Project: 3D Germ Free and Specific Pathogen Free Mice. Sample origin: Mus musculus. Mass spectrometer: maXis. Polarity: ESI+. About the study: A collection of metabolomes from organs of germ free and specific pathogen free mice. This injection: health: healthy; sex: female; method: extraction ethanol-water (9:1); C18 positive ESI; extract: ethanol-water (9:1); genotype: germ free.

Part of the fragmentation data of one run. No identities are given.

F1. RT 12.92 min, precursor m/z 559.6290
90.9966 | 11%
149.0521 | 11%
158.9990 | 11%
162.0922 | 14%
182.9544 | 13%
184.1071 | 12%
187.1108 | 13%
197.1013 | 17%
219.1489 | 12%
231.1544 | 11%
256.8654 | 12%
298.3506 | 13%
308.9858 | 12%
319.1073 | 14%
339.2536 | 13%
355.1518 | 11%
371.2417 | 11%
406.4163 | 11%
458.3819 | 11%
491.4554 | 11%
515.4199 | 20%
559.6303 | 100%

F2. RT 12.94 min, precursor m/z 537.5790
190.0832 | 11%
208.9670 | 13%
215.2590 | 13%
216.2256 | 11%
216.9981 | 11%
240.0615 | 17%
253.2308 | 14%
254.9803 | 15%
259.2266 | 16%
277.1976 | 11%
280.9641 | 11%
284.9170 | 12%
294.3059 | 15%
333.0857 | 15%
366.3454 | 13%
369.3387 | 15%
436.4235 | 12%
453.9338 | 15%
471.4831 | 12%
534.5147 | 14%
535.5094 | 11%
537.5794 | 100%

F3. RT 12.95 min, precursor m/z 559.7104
82.9775 | 14%
91.0072 | 13%
155.0277 | 12%
159.0639 | 12%
184.9540 | 14%
207.2404 | 13%
221.9493 | 14%
227.0290 | 30%
235.8385 | 12%
257.7210 | 12%
285.1486 | 14%
295.0431 | 13%
299.2998 | 13%
363.4400 | 14%
364.0809 | 14%
393.2310 | 12%
395.1336 | 12%
461.3882 | 12%
515.5037 | 32%
543.2809 | 19%
557.6207 | 12%
559.7091 | 100%

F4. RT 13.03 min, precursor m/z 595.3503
82.9447 | 7%
115.0530 | 8%
133.0842 | 10%
157.0389 | 9%
185.1459 | 8%
283.2624 | 8%
307.1832 | 10%
311.3116 | 16%
336.8029 | 9%
361.0199 | 7%
383.0526 | 7%
392.1515 | 9%
526.3906 | 9%
537.3149 | 8%
537.3901 | 100%
537.6974 | 7%
538.3932 | 37%
539.3849 | 14%
541.5223 | 8%
593.3290 | 9%
593.4043 | 7%
593.6922 | 7%

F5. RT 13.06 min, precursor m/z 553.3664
87.0443 | 15%
133.0870 | 14%
182.0867 | 12%
255.2313 | 11%
257.0702 | 11%
283.2634 | 9%
283.9665 | 10%
296.3316 | 12%
298.3368 | 10%
313.1758 | 12%
351.1634 | 18%
371.6896 | 12%
433.7178 | 10%
459.3087 | 14%
463.0782 | 12%
512.3805 | 10%
532.4757 | 13%
546.2979 | 11%
550.6254 | 100%
550.7232 | 13%
551.5420 | 13%
551.6251 | 34%

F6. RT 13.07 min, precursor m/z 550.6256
107.0855 | 6%
298.3399 | 12%
313.1357 | 12%
313.1708 | 13%
327.1484 | 7%
334.1716 | 16%
382.1013 | 13%
481.2711 | 10%
482.2790 | 6%
482.7462 | 10%
493.2279 | 9%
511.0495 | 9%
528.3143 | 8%
535.5029 | 9%
548.4201 | 10%
550.6241 | 100%

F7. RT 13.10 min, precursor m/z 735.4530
54.9733 | 12%
109.1211 | 14%
159.0334 | 12%
184.0746 | 38%
189.1084 | 11%
220.9992 | 11%
305.1977 | 13%
313.2056 | 11%
342.2208 | 11%
389.2722 | 11%
409.2458 | 10%
507.1377 | 13%
537.3962 | 13%
538.4092 | 17%
538.4640 | 10%
591.3612 | 11%
628.2966 | 10%
661.5258 | 12%
669.9322 | 13%
677.1650 | 11%
733.4857 | 13%
735.4427 | 100%

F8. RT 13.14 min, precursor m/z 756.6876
58.0561 | 7%
85.1082 | 10%
118.0928 | 8%
175.1325 | 9%
175.9568 | 8%
177.1137 | 10%
184.0719 | 44%
198.9940 | 9%
201.1646 | 7%
226.9530 | 9%
241.1381 | 7%
242.2042 | 10%
242.2831 | 100%
242.9404 | 8%
243.2893 | 23%
245.0307 | 8%
438.7970 | 9%
457.3313 | 9%
537.3946 | 26%
538.3917 | 11%
575.4142 | 9%
699.5206 | 8%

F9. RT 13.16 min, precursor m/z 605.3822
115.0261 | 4%
135.0023 | 3%
208.9439 | 5%
216.9252 | 4%
242.2785 | 4%
270.9833 | 3%
275.9915 | 3%
296.8940 | 3%
331.2865 | 4%
355.1355 | 4%
369.1978 | 3%
379.2132 | 3%
534.9436 | 4%
537.3945 | 100%
537.4607 | 3%
538.3946 | 34%
539.3252 | 3%
539.3962 | 11%
540.0499 | 3%
540.3873 | 3%
603.4092 | 10%
603.5319 | 3%

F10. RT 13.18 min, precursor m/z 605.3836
82.9527 | 8%
135.0071 | 6%
200.9541 | 21%
203.1321 | 7%
222.9583 | 7%
223.0206 | 6%
226.9444 | 6%
291.2088 | 6%
322.3070 | 8%
334.0970 | 6%
343.0730 | 6%
353.9272 | 7%
371.2393 | 6%
373.1415 | 6%
420.2638 | 6%
440.7738 | 6%
537.3961 | 100%
538.3982 | 24%
539.3939 | 15%
540.3927 | 6%
540.4254 | 6%
603.4025 | 21%

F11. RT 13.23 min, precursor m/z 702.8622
134.9976 | 8%
158.9626 | 10%
164.9031 | 7%
190.0930 | 7%
199.9456 | 8%
200.9534 | 8%
215.0944 | 10%
216.9240 | 7%
226.9513 | 100%
226.9907 | 7%
227.9567 | 13%
259.9314 | 8%
294.9373 | 24%
296.0040 | 8%
296.8596 | 9%
313.0697 | 9%
339.2940 | 10%
362.9229 | 26%
364.8394 | 8%
381.9858 | 7%
439.1634 | 7%
449.9389 | 7%
